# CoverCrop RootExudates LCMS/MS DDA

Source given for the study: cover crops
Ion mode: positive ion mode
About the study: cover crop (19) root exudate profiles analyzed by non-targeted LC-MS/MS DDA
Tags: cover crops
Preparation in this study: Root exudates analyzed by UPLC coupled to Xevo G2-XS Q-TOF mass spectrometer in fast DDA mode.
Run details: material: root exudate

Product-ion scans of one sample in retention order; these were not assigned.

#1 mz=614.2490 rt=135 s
Peak m/z	RelativeIntensity
226.1506	145
244.1557	639
245.1651	120
262.1664	143
370.1772	86
370.1915	133
388.1986	190
406.2098	883
407.2133	117
424.2195	999
425.2284	228
560.2457	70
596.2587	250
614.2407	117

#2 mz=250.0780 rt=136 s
Peak m/z	RelativeIntensity
83.0832	121
109.0793	76
122.0222	146
124.0357	159
124.0434	162
139.0826	88
149.9061	112
159.0623	88
160.0839	72
161.0825	130
168.0273	999
168.0378	901
174.0685	72
205.1117	96

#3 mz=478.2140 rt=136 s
Peak m/z	RelativeIntensity
83.0873	78
97.0297	71
100.1100	76
112.1136	999
113.1174	231
127.0379	128
169.0674	91
174.0790	89
205.0773	76
214.1454	156
315.0812	84
346.2050	75
379.1250	73
460.1864	75

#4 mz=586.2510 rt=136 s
Peak m/z	RelativeIntensity
190.1206	35
204.0504	58
226.1397	60
226.1485	63
244.1573	999
245.1580	76
252.0987	36
262.1667	235
406.2153	43
425.1105	58
425.1225	161
568.2603	732
569.2499	120
569.2753	152

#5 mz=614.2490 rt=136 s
Peak m/z	RelativeIntensity
145.0545	65
226.1396	60
244.1540	355
262.1669	65
370.1907	85
371.1877	47
388.1940	118
389.2013	37
406.2101	567
407.2097	60
424.2200	999
425.2238	106
596.2271	37
596.2548	208

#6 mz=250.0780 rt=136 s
Peak m/z	RelativeIntensity
83.0862	40
96.0445	40
110.0634	58
115.0612	44
116.1056	43
122.0227	112
124.0412	113
147.0735	37
150.0094	71
150.0186	107
162.0369	41
168.0307	999
191.0871	85
205.9876	56

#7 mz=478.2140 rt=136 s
Peak m/z	RelativeIntensity
112.1072	268
112.1142	999
113.1185	206
126.0565	103
127.0408	352
169.0611	160
169.0730	141
174.0776	154
214.1448	878
244.1641	136
258.9902	95
379.1498	144
388.1058	141
415.1497	126

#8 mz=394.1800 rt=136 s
Peak m/z	RelativeIntensity
96.0420	20
96.0493	20
144.0629	17
144.0681	37
178.1248	68
226.1448	283
227.1454	29
244.1544	999
245.1608	122
262.1637	43
265.0692	20
358.1959	41
376.1950	81
376.2125	18

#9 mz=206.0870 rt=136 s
Peak m/z	RelativeIntensity
78.0310	189
93.0556	99
106.0341	145
124.0402	999
124.0683	116
125.0726	232
130.0639	85
132.0513	80
134.0601	96
136.9099	85
161.0673	104
161.1040	102
163.0992	109
170.0900	92

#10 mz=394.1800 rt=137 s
Peak m/z	RelativeIntensity
73.0354	18
96.0436	16
133.0501	18
144.0666	31
162.0830	27
178.1254	61
190.1252	22
226.1442	351
227.1479	21
244.1552	999
245.1573	100
262.1635	55
376.1948	84
377.1969	21

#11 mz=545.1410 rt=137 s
Peak m/z	RelativeIntensity
152.0501	192
206.0458	98
213.0664	330
231.0764	406
279.1133	98
310.1145	121
311.0829	230
321.1085	999
321.1244	215
339.1233	226
365.0952	189
383.1107	449
384.1103	126
495.7130	139

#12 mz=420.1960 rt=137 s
Peak m/z	RelativeIntensity
109.0296	52
144.0592	37
162.0758	73
178.1276	40
200.1399	27
214.0952	36
214.1503	44
226.1442	44
244.1549	999
245.1572	106
245.1754	79
259.1414	30
325.0705	42
384.1771	30
